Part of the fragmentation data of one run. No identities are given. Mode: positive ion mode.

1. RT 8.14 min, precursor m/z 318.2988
ProductMz	int
105.0707	39
118.0847	55
175.9594	31
220.9620	35
227.0953	41
242.2426	35
257.9396	30
261.9441	41
270.2767	204
271.2835	35
281.9644	37
300.2859	30
316.2850	34
318.2997	999

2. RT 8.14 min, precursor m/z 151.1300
ProductMz	int
91.0570	33
93.0720	32
102.0450	39
106.0666	27
107.0763	36
115.0548	51
118.0651	51
120.0795	133
134.0679	27
134.0965	463
135.1030	999
136.1069	197
148.1119	86
151.1299	300

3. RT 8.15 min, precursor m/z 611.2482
ProductMz	int
316.9723	162
458.1679	294
461.2017	180
484.1280	162
496.1487	198
498.1413	287
526.1883	172
528.1212	170
536.2614	177
555.1713	999
556.1700	185
557.1608	416
581.2272	165
611.2507	434

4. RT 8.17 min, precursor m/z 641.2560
ProductMz	int
152.0701	601
269.1373	630
279.1046	621
295.1031	999
309.1251	873
311.1368	621
313.1110	572
329.1487	757
331.0575	776
416.2095	611
550.3312	689
610.2239	718
625.7488	640
641.2606	960

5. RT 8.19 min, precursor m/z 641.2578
ProductMz	int
153.0779	363
182.1296	443
193.9950	420
234.0794	358
277.0988	397
309.1194	471
325.1203	539
373.0756	346
382.9229	358
401.1345	431
421.0102	380
462.1942	414
623.2620	358
641.2599	999

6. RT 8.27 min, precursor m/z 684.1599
ProductMz	int
480.1081	114
500.1724	186
501.1476	111
521.1325	396
579.1450	119
597.2943	136
626.1531	128
638.1625	259
639.1675	143
646.1896	111
654.1667	130
656.1656	999
657.1776	310
684.1545	124

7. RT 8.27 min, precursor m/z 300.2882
ProductMz	int
100.0735	157
118.0825	73
170.1034	68
191.9519	73
196.1046	77
231.0202	72
236.0536	66
239.2382	67
240.1533	78
244.9607	78
282.2420	88
282.2783	999
283.2825	294
300.2892	835

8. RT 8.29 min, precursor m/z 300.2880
ProductMz	int
100.0756	128
170.0879	61
177.9106	63
254.9250	57
257.2504	65
263.1795	67
276.1731	54
282.2796	999
283.2812	215
284.1914	55
284.2853	67
284.3256	55
290.9309	65
300.2899	829

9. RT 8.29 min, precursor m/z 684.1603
ProductMz	int
279.1146	145
323.1032	122
382.8958	134
474.5773	155
521.1403	270
613.1921	126
638.1541	223
639.1522	138
647.1801	147
654.1761	277
656.1677	999
657.1855	444
658.1741	258
665.7377	145

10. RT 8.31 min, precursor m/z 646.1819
ProductMz	int
135.0006	65
136.9780	45
400.1749	54
403.2303	51
443.2373	45
493.7173	45
505.3043	42
544.1687	50
571.1420	50
603.1652	97
631.1669	96
632.1642	90
644.0121	999
646.1909	200

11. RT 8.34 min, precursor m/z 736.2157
ProductMz	int
337.1053	357
532.0164	257
542.5063	239
603.1699	326
631.1588	250
632.1720	999
633.1806	815
644.0099	326
658.1835	631
659.1974	673
718.2100	791
719.2073	475
720.7369	243
736.2208	534

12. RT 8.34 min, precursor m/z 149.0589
ProductMz	int
93.0684	56
104.0492	54
105.0313	30
106.0014	32
110.0094	32
119.0707	32
120.0800	72
122.0931	47
124.0143	40
132.0752	30
134.0961	326
135.1036	999
136.1059	87
149.0575	112

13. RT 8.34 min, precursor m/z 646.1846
ProductMz	int
136.0757	115
197.0143	115
329.2133	141
337.1041	731
338.1016	155
544.1679	113
555.1553	163
572.1477	146
599.4559	125
603.1706	204
631.1659	410
632.1578	129
644.0065	999
646.1866	676

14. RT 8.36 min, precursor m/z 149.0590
ProductMz	int
91.0495	20
94.0612	21
105.0325	65
106.0236	28
118.0627	20
120.0797	148
121.0875	23
122.0933	23
132.0020	20
133.0873	24
134.0965	365
135.1038	999
136.1059	84
149.0594	236

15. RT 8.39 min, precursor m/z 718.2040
ProductMz	int
337.1051	133
558.1428	133
573.1582	164
589.1509	121
614.1547	111
631.1629	257
632.1666	623
633.1689	380
634.1737	104
658.1848	999
659.1899	401
660.1984	119
674.1866	291
718.2070	370

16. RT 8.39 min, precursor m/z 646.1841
ProductMz	int
135.0079	81
329.2030	72
337.1043	999
371.0704	80
558.1300	78
564.2249	91
603.1608	217
621.8815	74
626.2567	88
631.1576	223
632.1646	97
633.6745	74
644.0099	541
646.1848	483

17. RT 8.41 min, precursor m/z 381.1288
ProductMz	int
121.0640	112
136.1198	102
224.9233	99
234.9359	107
277.3485	97
310.8718	110
320.9354	99
323.8943	92
329.9613	135
340.0182	92
341.1090	102
349.0985	117
359.0145	96
381.1299	999

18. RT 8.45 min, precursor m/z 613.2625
ProductMz	int
181.0969	34
305.3593	34
355.8575	34
399.8323	37
493.2313	56
498.1508	110
505.1877	40
539.1552	38
555.1630	178
557.1616	999
558.1663	204
565.3868	39
567.2687	36
611.2489	134

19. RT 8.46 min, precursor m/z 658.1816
ProductMz	int
185.1637	49
338.1144	47
404.8182	47
498.1504	54
555.1638	47
557.1631	299
557.3612	45
579.4379	44
592.9052	42
614.1713	65
616.1748	999
617.1788	242
618.1796	52
629.1934	44

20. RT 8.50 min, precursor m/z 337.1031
ProductMz	int
123.1112	101
137.1294	100
157.0830	82
180.0673	111
183.1193	84
239.9683	86
265.1331	92
270.1333	89
303.2311	141
319.2191	101
321.0743	109
321.3276	87
335.1802	86
337.1037	999

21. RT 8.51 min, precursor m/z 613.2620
ProductMz	int
281.1317	43
351.0682	41
439.9248	42
495.9174	41
498.1503	175
499.1498	76
543.1519	45
555.1643	160
557.1616	999
558.1611	202
558.2685	43
585.7404	40
598.1837	40
613.2593	57

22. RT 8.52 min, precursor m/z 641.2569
ProductMz	int
152.0725	185
299.1431	146
323.1030	161
360.1262	146
388.4143	144
450.2029	259
458.1719	180
461.1594	153
476.1826	999
477.1818	408
478.1869	124
494.1928	252
595.2502	123
641.2600	608

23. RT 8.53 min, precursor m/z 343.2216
ProductMz	int
93.0679	156
147.1142	135
159.9395	114
186.9337	170
204.9336	114
291.0837	137
305.2134	149
309.9499	132
318.1249	149
331.1698	128
338.0760	132
341.2283	279
341.2744	228
343.2232	999

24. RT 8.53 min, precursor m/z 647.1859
ProductMz	int
368.8974	125
402.1806	133
542.1402	119
555.1506	111
572.1478	129
581.2378	127
603.1675	136
613.2650	162
616.1716	214
631.1408	180
632.1629	165
644.0094	999
645.0161	323
647.1934	281

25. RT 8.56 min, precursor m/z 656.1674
ProductMz	int
337.1799	52
350.2483	60
498.1464	70
530.9655	51
543.9952	56
556.1685	58
557.1642	215
558.1627	137
583.2528	60
616.1741	999
617.1796	459
618.1815	127
622.0451	62
632.2073	49

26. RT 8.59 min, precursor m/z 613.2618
ProductMz	int
332.9503	54
374.3759	52
402.1477	52
490.8909	52
498.1556	159
499.1526	79
509.2260	52
529.6409	59
543.1520	98
555.1654	230
556.1758	51
557.1615	999
558.1631	233
613.2553	64

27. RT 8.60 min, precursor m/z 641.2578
ProductMz	int
237.1035	252
323.1045	372
344.1744	390
345.1839	300
386.1827	579
404.1955	346
517.4506	278
522.6518	255
562.9664	315
581.2385	293
613.2671	342
616.1703	293
625.2675	349
641.2639	999

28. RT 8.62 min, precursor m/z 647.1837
ProductMz	int
370.1531	168
518.8278	168
563.2334	180
581.2369	350
582.2393	239
584.2480	247
603.1686	254
603.4236	170
613.2590	195
614.2648	185
631.1732	205
644.0084	999
645.0117	567
647.1793	335

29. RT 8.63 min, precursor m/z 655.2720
ProductMz	int
385.3333	68
396.3973	71
400.8038	88
555.1672	95
557.1586	443
558.1576	136
615.1786	71
616.1743	999
617.1776	217
618.1786	74
625.2581	229
626.2628	74
626.3101	99
642.7593	69

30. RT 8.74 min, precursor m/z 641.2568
ProductMz	int
290.9849	195
316.1411	424
344.1748	704
345.1792	278
358.1575	306
386.1838	999
387.1899	450
404.1985	192
405.1977	389
574.7903	209
595.2089	195
624.2472	266
625.2603	209
641.2617	343

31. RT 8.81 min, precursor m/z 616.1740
ProductMz	int
373.1601	30
496.1567	37
498.1484	101
499.1483	26
555.1647	39
556.1801	37
557.1617	566
558.1665	225
559.1639	77
560.1698	37
605.6111	26
613.2557	41
614.1784	61
616.1755	999

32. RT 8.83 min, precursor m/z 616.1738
ProductMz	int
285.1181	31
301.1586	34
498.1381	56
499.1577	35
543.1445	35
555.1685	33
556.1635	40
557.1628	510
558.1635	340
559.1734	107
613.2750	29
614.1791	98
614.2764	49
616.1751	999

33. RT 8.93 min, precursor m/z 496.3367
ProductMz	int
172.9418	60
184.0730	999
186.0784	123
254.8740	70
359.2180	58
368.0223	53
372.9832	52
394.8342	50
415.9129	61
425.4113	83
427.3346	81
445.0195	62
447.8832	53
496.3403	318

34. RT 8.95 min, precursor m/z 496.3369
ProductMz	int
124.9982	101
125.0198	44
158.9618	44
184.0731	999
185.0770	59
226.9424	33
280.8727	34
369.9147	38
374.1834	34
419.6921	40
447.7358	39
486.6801	35
494.5633	40
496.3361	283

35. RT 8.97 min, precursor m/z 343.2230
ProductMz	int
105.0320	91
163.0782	47
271.2035	48
272.8755	56
279.0713	60
281.0830	52
298.0998	49
300.1823	53
301.1382	53
313.0901	52
320.6573	49
338.9144	54
341.2024	185
343.2245	999

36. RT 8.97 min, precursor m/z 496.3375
ProductMz	int
124.9976	112
134.9983	110
184.0730	999
185.0758	153
186.0775	64
190.8725	69
237.8580	80
271.0376	75
301.1520	64
354.9421	83
356.9359	69
414.8950	59
432.1453	66
496.3368	407

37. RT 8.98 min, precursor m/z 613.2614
ProductMz	int
199.0419	108
258.1252	100
327.1294	94
373.1294	97
378.8485	90
392.3070	98
420.3897	104
449.2322	95
498.1413	100
548.8801	90
557.1642	999
558.1594	201
572.2743	101
613.2656	246

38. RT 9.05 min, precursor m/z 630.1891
ProductMz	int
209.0999	56
471.0459	56
484.2028	62
498.1530	67
510.4754	58
542.8679	79
557.1630	183
558.1661	163
571.1801	263
572.0743	55
572.1791	116
608.1459	63
628.2015	58
630.1898	999

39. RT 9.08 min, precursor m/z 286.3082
ProductMz	int
105.0647	87
157.0955	74
173.0571	73
182.0034	73
187.0807	115
197.1317	86
205.1930	76
220.2085	102
223.0231	100
229.1666	72
267.1722	87
267.2080	67
268.2957	74
286.3107	999

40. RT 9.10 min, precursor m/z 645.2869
ProductMz	int
90.9983	419
285.1384	356
344.1779	350
344.9352	412
370.1622	412
382.0591	419
430.2118	743
448.2263	575
474.2003	419
492.1710	362
542.9934	425
595.2532	806
613.2677	999
627.2619	406

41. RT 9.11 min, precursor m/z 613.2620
ProductMz	int
134.9290	97
137.0386	106
181.0837	103
314.1159	95
357.1505	100
495.0893	100
496.1455	124
519.0369	110
522.2975	108
531.8835	103
543.4894	93
555.1682	140
557.1607	999
558.1691	300

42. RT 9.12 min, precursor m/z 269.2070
ProductMz	int
133.0628	101
135.0075	98
155.0864	105
157.9097	98
169.0460	103
181.0996	108
198.9214	96
209.0193	110
212.0920	144
217.1212	108
226.1397	113
235.9955	125
250.9431	125
269.2081	999

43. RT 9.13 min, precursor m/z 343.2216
ProductMz	int
106.0318	153
114.0070	245
163.0681	160
257.0839	211
257.2530	208
258.9668	201
289.1412	205
297.1693	170
298.3091	348
299.0971	188
319.1053	201
341.2074	999
341.3552	208
343.2243	515

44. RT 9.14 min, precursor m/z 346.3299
ProductMz	int
101.9465	44
122.0799	51
156.9557	37
196.9611	48
252.9427	48
266.9086	51
298.3082	345
299.3103	102
300.3213	49
308.2596	38
322.9277	43
328.3152	40
329.3260	39
346.3290	999

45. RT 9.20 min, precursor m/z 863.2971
ProductMz	int
158.9619	91
242.2833	588
243.2857	106
244.1547	93
409.9159	89
547.7619	93
554.8601	96
622.0287	999
623.0198	249
675.0441	96
694.1387	100
697.1517	89
703.8936	87
762.0805	111

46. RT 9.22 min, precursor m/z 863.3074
ProductMz	int
158.9594	80
222.9339	71
242.2810	568
243.2838	278
291.9434	102
447.5297	77
540.0123	85
622.0274	999
622.4921	80
623.0417	151
712.8563	90
756.6732	90
798.0865	89
834.0039	77

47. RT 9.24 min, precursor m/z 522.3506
ProductMz	int
131.0001	135
184.0734	999
198.1079	167
298.9180	142
325.1704	131
417.0383	133
438.8150	144
438.9373	178
465.3441	133
471.0068	133
478.2601	133
512.8342	135
519.3311	147
522.3510	313

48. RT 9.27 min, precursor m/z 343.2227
ProductMz	int
105.0336	426
160.0224	89
160.9250	93
163.0749	999
163.1137	79
164.0787	250
213.9829	83
260.9432	85
306.1076	75
320.9529	100
322.0662	87
324.1483	79
341.2037	155
343.2276	180

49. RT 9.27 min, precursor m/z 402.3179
ProductMz	int
109.1052	67
232.9357	75
239.2318	59
288.8331	67
313.2730	999
314.2742	159
315.2744	92
332.9465	77
342.2822	67
353.9788	59
359.9839	62
378.0080	102
384.3083	87
402.3156	157

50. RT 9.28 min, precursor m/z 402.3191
ProductMz	int
103.0345	82
103.0507	65
254.9184	58
313.2735	999
314.2744	191
320.9458	54
339.9922	53
340.0216	62
344.2255	60
359.2556	54
359.9878	55
384.3073	96
385.3098	109
402.3213	119

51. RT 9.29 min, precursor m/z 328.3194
ProductMz	int
95.0831	100
97.9947	93
105.0707	109
144.9017	132
200.9134	92
213.9189	100
230.2402	100
235.1096	90
267.2631	102
285.2766	95
286.3155	92
310.3108	999
322.0949	109
328.3184	990

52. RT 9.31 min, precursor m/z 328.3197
ProductMz	int
82.9070	111
100.0768	113
118.0847	119
220.9681	119
233.9729	165
257.2403	117
285.2874	129
290.1609	148
297.9212	131
303.0408	129
310.0901	134
310.3102	999
311.3102	309
328.3191	515

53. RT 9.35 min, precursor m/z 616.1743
ProductMz	int
299.9238	56
406.8592	49
473.4984	65
488.3414	54
498.1502	99
499.1587	66
508.8896	59
555.1668	76
556.1859	92
557.1637	589
558.1628	324
599.0565	59
614.1777	89
616.1746	999

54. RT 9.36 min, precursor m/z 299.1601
ProductMz	int
95.0870	119
137.9206	140
144.8875	119
168.0872	119
181.1104	113
199.1150	127
207.0445	121
213.1252	123
239.2333	144
257.2452	203
257.8824	117
259.2905	176
275.2643	119
299.1605	999

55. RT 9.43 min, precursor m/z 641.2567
ProductMz	int
158.9619	354
322.1308	285
343.2279	445
359.8973	291
378.8795	382
431.4673	371
440.1461	303
499.1536	360
550.3638	285
556.5300	337
572.7981	405
581.3751	360
625.6989	331
641.2591	999

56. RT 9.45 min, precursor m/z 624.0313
ProductMz	int
269.9397	25
331.9549	27
351.9644	24
393.9697	42
411.9751	33
413.9765	47
415.9680	28
455.9879	29
475.9947	92
477.9871	52
540.0048	128
558.0191	51
622.0287	999
624.0283	33

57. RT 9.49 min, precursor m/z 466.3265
ProductMz	int
98.9843	248
155.0121	187
168.9917	140
173.0265	171
244.9950	143
251.2775	215
349.1989	143
422.9400	157
423.2852	999
423.9023	152
432.8946	157
445.6792	152
448.3192	337
466.3286	887

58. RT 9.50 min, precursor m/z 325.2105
ProductMz	int
135.1186	127
165.1690	136
209.0280	119
215.2047	117
219.8542	134
222.0463	121
239.1428	121
267.2698	152
267.9296	115
285.2744	197
310.3529	119
323.1926	206
323.2326	113
325.2144	999

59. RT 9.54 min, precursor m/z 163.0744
ProductMz	int
97.9928	140
105.0334	999
106.0392	287
119.0837	151
120.0805	187
123.0450	215
123.1156	154
134.0933	154
135.1034	622
149.1178	162
153.0484	176
157.8997	170
161.1019	262
163.0734	514

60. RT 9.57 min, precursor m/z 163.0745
ProductMz	int
101.9485	125
105.0335	999
120.0812	120
122.0161	103
134.0980	127
135.1036	300
136.0872	103
136.1104	114
142.0720	105
145.0719	105
146.0787	256
149.1197	182
161.1128	109
163.0769	380

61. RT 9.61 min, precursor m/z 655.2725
ProductMz	int
365.1341	347
387.1914	134
402.1678	111
430.1654	116
432.2239	111
433.0477	125
476.1913	160
557.1622	173
558.1694	120
591.0073	118
616.0734	122
616.1768	999
617.1754	282
655.2690	217

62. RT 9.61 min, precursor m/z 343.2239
ProductMz	int
105.0325	530
106.0360	30
138.9439	24
163.0744	999
164.0755	120
165.0897	31
202.8590	29
254.8900	24
254.9503	30
258.9476	25
300.1547	26
305.9196	24
341.2079	54
343.2229	84

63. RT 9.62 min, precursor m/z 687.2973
ProductMz	int
343.1592	81
343.2260	136
359.2119	94
365.1362	122
366.1437	90
385.1672	167
400.2037	138
418.2117	92
563.2453	81
564.2234	93
623.2478	197
655.2744	999
656.2722	342
657.2783	137

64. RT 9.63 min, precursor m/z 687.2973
ProductMz	int
365.1335	223
384.1655	101
386.1764	268
417.2054	170
418.2077	215
419.2070	102
444.1935	109
537.2482	104
605.2405	112
623.2456	207
624.2450	186
655.2746	999
656.2757	480
658.2814	103

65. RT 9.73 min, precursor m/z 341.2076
ProductMz	int
101.9465	28
105.0312	102
135.0861	26
158.9242	25
163.0746	129
186.9145	27
241.2185	30
247.9193	33
267.9696	24
276.9507	24
296.8914	32
339.1928	63
339.3456	40
341.2074	999

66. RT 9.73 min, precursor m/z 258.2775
ProductMz	int
105.0096	133
107.0466	103
134.9982	120
152.9770	152
164.9848	137
168.9347	137
169.0460	109
202.1905	167
215.1871	135
240.2643	105
241.2834	150
248.9639	118
256.2989	313
258.2787	999

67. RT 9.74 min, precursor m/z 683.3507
ProductMz	int
285.9655	98
318.9488	119
322.1914	119
341.2094	999
342.2062	163
344.2219	106
365.1349	482
366.1385	172
394.3238	161
622.1443	106
624.8676	108
656.1592	119
663.1364	102
667.7055	110

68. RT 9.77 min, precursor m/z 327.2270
ProductMz	int
129.8864	107
133.0675	103
143.0820	103
145.1055	99
234.9328	101
237.0638	134
253.1581	99
256.9627	113
267.2893	95
285.2758	169
286.3020	97
310.3004	123
325.2148	282
327.2286	999

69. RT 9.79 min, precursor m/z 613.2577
ProductMz	int
164.9593	246
292.9849	217
328.8921	225
360.8873	262
395.3008	246
457.1124	237
457.6573	229
498.1400	242
537.2301	254
555.1749	446
557.1627	999
558.1630	299
570.1700	221
591.7769	237

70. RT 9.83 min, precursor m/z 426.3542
ProductMz	int
161.0310	106
208.9501	104
256.9688	103
301.0792	131
308.1058	92
309.2772	94
319.0482	94
326.0070	106
337.2016	187
338.2032	96
365.8910	92
373.2444	113
410.3265	99
426.3589	999

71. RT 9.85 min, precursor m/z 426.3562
ProductMz	int
85.0334	94
121.1142	89
130.9408	86
178.9446	86
264.2619	87
277.1925	99
279.9062	96
309.2773	103
319.1940	83
326.9097	85
337.2045	85
343.8969	86
367.2873	94
426.3556	999

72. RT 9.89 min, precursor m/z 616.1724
ProductMz	int
286.9129	87
312.1963	91
313.2099	88
320.3366	91
341.2102	85
483.1567	78
498.1434	128
527.3626	87
557.1599	664
558.1578	363
565.6615	97
570.8754	84
614.1769	84
616.1761	999

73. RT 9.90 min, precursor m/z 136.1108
ProductMz	int
93.0602	126
106.0646	104
118.0652	116
120.0829	213
121.0876	247
132.8999	128
134.0933	216
136.1111	999

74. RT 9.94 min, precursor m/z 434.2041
ProductMz	int
238.1088	153
251.9498	114
298.1341	119
331.1271	132
344.1357	233
359.1693	116
361.1556	128
375.1835	119
387.6771	116
388.1396	116
404.1570	609
405.1570	126
419.1847	185
434.2088	999

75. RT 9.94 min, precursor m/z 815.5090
ProductMz	int
134.9982	85
152.0528	87
184.0730	493
264.2717	108
270.9884	120
278.9116	95
350.2371	90
383.0202	87
432.9565	101
724.2084	87
743.4711	124
776.9196	115
813.7315	83
815.5106	999

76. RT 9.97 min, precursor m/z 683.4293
ProductMz	int
155.0714	88
234.0701	102
279.1476	73
331.1913	77
359.2216	72
376.9989	90
479.0138	85
511.3253	74
615.9100	92
623.8330	79
625.2107	74
644.2131	84
681.8643	88
683.4302	999

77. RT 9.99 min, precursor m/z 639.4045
ProductMz	int
156.0668	81
234.1188	105
247.1646	85
267.9826	97
288.1470	85
295.1928	88
303.1514	102
312.1750	103
375.1966	95
553.2949	97
553.9973	94
575.8217	83
596.4868	121
639.4044	999

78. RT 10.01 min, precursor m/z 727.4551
ProductMz	int
125.1311	52
166.0936	54
230.1135	53
262.1053	79
264.9678	61
304.9352	56
327.2410	50
419.1826	53
419.2479	55
511.3751	51
542.4784	66
725.5106	62
725.7357	53
727.4610	999

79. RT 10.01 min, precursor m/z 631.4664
ProductMz	int
135.1116	28
327.1711	27
327.2282	999
328.2318	300
329.2387	56
331.8401	26
357.8953	23
392.1060	24
436.1677	24
480.9456	23
521.8515	27
557.1569	25
558.1662	33
631.4658	111

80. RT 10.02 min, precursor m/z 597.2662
ProductMz	int
158.9619	111
251.1102	108
259.1142	108
298.1341	111
304.1434	105
327.2322	455
408.1004	113
429.1633	123
523.2178	113
552.2096	119
567.2234	167
583.2841	111
595.3817	999
597.2697	284

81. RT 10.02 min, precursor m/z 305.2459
ProductMz	int
119.0873	231
128.0646	223
133.1037	154
143.0939	139
147.1179	203
175.1453	201
189.1637	158
203.1807	240
259.2455	276
269.2244	301
280.9796	143
287.2346	999
288.2365	301
305.2476	403

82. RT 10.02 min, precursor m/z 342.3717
ProductMz	int
155.1632	103
163.0757	102
174.1853	116
188.9089	94
211.9848	94
212.9247	98
230.2548	109
279.9430	92
284.2617	100
317.9544	149
319.9164	112
324.3647	116
340.2053	102
342.3723	999

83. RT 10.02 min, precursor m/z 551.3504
ProductMz	int
186.0910	98
199.1009	104
249.1744	107
266.9347	116
273.9088	106
297.1315	102
327.2301	109
433.9675	102
456.0619	116
466.8438	97
474.8156	97
481.3647	113
514.9092	95
551.3546	999

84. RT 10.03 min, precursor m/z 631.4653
ProductMz	int
181.0862	18
273.0924	23
327.2294	999
328.2319	301
329.2337	25
331.2249	17
335.8691	17
345.2366	25
346.2489	16
413.8130	20
525.2028	16
572.1883	25
605.1408	17
631.4675	135

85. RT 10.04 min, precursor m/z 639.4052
ProductMz	int
307.1320	33
327.2660	36
328.2333	35
337.1067	47
365.1263	37
370.2515	32
507.8346	33
513.4382	37
542.4874	36
546.8953	33
553.2958	65
563.3158	40
617.6944	41
639.4082	999

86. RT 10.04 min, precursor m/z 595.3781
ProductMz	int
127.0373	86
171.0599	93
201.0629	75
311.1561	84
359.8896	64
370.9258	95
432.2030	85
469.2468	71
484.8991	77
509.2830	183
541.1902	76
552.1906	68
572.8073	67
595.3799	999

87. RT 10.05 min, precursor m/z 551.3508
ProductMz	int
130.0269	83
170.0903	86
188.0590	77
254.2325	85
270.9719	93
285.1078	85
315.0086	83
432.4595	98
458.0231	89
465.2352	85
474.4902	82
510.7765	104
525.9647	83
551.3545	999

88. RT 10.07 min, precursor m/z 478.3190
ProductMz	int
187.0968	96
217.0536	98
233.9361	91
308.8329	87
310.3877	91
349.3250	106
358.9236	80
369.1378	101
418.1481	82
421.2753	138
434.2579	125
446.2108	111
476.2257	125
478.3208	999

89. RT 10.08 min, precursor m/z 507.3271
ProductMz	int
127.0396	86
184.9497	83
201.1081	82
220.9798	87
287.1411	86
327.1328	91
421.2165	90
422.2073	82
422.9478	87
434.9048	83
461.2360	84
476.2128	139
491.7289	101
507.3314	999

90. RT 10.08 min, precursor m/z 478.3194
ProductMz	int
173.0700	136
253.9533	123
325.8347	148
328.1884	143
329.2106	219
332.0901	125
352.4043	125
422.4895	130
429.9840	130
448.2665	121
461.9800	130
475.3300	127
476.2178	121
478.3204	999

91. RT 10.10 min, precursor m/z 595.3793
ProductMz	int
190.0265	27
199.0924	28
257.1476	29
259.1237	30
285.1617	27
303.1515	31
318.0999	31
333.1719	27
410.8388	29
420.9979	35
437.9067	32
515.1399	31
568.2060	30
595.3815	999

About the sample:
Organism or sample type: Actinomyces naeslundii
Mass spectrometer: maXis
Preparation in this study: Biofilm cultures extracted with ethyl acetate, then acetonitrile/methanol; UHPLC Kinetex C18 column, Bruker maXis qTOF, ESI positive mode, m/z 100-2000, data-dependent MS/MS.
Medium: SHI medium
Material: bacterial culture extract
Time: 24 h
Project: Actinomyces naeslundi oral isolate
Keywords: oral bacteria lcms
Accession: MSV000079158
